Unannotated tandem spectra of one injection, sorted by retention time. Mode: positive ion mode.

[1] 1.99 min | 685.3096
211.106 / 10.1
308.158 / 51.9
407.227 / 100.0

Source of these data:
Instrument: Q Exactive
Run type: medium control
Medium: LB agar
Dataset: Pseud Bac timecourse 2
